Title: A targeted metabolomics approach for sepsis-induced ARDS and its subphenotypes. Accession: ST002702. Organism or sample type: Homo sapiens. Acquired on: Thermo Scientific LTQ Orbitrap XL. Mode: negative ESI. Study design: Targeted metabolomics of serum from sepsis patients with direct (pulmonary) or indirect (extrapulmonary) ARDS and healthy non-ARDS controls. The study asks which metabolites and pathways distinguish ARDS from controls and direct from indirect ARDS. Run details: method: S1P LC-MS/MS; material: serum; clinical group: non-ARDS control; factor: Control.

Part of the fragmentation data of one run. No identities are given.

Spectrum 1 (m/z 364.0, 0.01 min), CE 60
77.3   37%, 93.5   32%, 93.5   42%, 93.5   31%, 101.5   33%, 105.7   52%, 115.4   36%, 115.4   58%, 115.4   35%, 146.1   52%, 159.0   37%, 164.9   100%, 166.9   34%, 307.1   44%

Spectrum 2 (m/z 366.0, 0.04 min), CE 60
66.0   52%, 77.3   62%, 93.5   67%, 100.0   48%, 101.5   55%, 105.7   93%, 115.4   94%, 115.4   66%, 146.1   100%, 166.9   51%, 190.8   53%, 307.1   80%

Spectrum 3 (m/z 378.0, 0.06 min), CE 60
105.0   5%, 105.7   4%, 147.0   4%, 175.0   100%, 242.9   4%

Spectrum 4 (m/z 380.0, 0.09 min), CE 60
77.3   40%, 92.9   55%, 93.5   47%, 94.9   81%, 105.7   52%, 115.4   61%, 115.4   45%, 144.9   100%, 146.1   60%, 146.9   91%, 152.9   40%, 224.9   78%, 269.1   38%, 345.1   40%

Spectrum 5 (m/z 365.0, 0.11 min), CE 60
92.9   11%, 94.9   13%, 105.7   5%, 115.4   5%, 146.1   5%, 186.0   15%, 188.0   8%, 245.0   5%, 307.1   12%, 327.0   10%, 331.0   5%, 363.0   5%, 363.1   7%, 365.0   100%

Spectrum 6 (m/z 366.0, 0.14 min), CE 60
92.9   53%, 93.5   40%, 94.9   59%, 101.5   36%, 105.8   55%, 115.4   42%, 115.4   58%, 115.4   43%, 146.1   50%, 257.9   48%, 269.1   55%, 307.1   55%, 329.0   100%, 366.0   48%

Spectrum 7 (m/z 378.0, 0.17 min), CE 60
77.3   12%, 92.9   24%, 93.5   14%, 105.8   19%, 105.8   12%, 115.4   14%, 115.4   20%, 115.4   15%, 144.9   100%, 146.1   22%, 146.1   13%, 146.9   39%, 167.0   17%, 169.0   33%

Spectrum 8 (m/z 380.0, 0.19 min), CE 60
92.9   16%, 93.5   16%, 105.8   17%, 105.8   19%, 115.4   20%, 115.4   20%, 144.9   87%, 146.1   19%, 146.1   20%, 146.9   100%, 148.9   17%, 167.0   30%, 224.9   56%, 226.9   16%

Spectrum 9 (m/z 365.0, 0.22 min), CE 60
77.3   27%, 93.5   34%, 93.5   28%, 101.5   29%, 101.5   26%, 105.8   41%, 115.4   32%, 115.4   43%, 115.4   33%, 146.1   43%, 146.1   27%, 171.0   25%, 363.2   27%, 365.0   100%

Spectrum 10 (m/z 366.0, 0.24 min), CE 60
77.3   46%, 93.5   42%, 105.8   55%, 105.8   43%, 115.4   42%, 115.4   63%, 115.4   50%, 115.4   47%, 146.1   62%, 146.1   43%, 146.1   45%, 171.0   40%, 184.0   57%, 329.0   100%

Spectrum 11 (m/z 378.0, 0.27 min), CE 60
77.3   38%, 77.3   39%, 77.3   36%, 93.5   35%, 93.5   48%, 105.7   37%, 105.8   63%, 115.4   43%, 115.4   64%, 115.4   45%, 144.9   55%, 146.1   36%, 146.1   68%, 169.0   100%

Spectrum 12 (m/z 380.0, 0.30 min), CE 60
77.3   68%, 77.3   66%, 93.5   81%, 93.5   62%, 105.8   96%, 115.4   64%, 115.4   99%, 115.4   86%, 144.9   96%, 146.1   100%, 146.1   67%, 146.9   78%, 224.9   88%, 374.0   63%
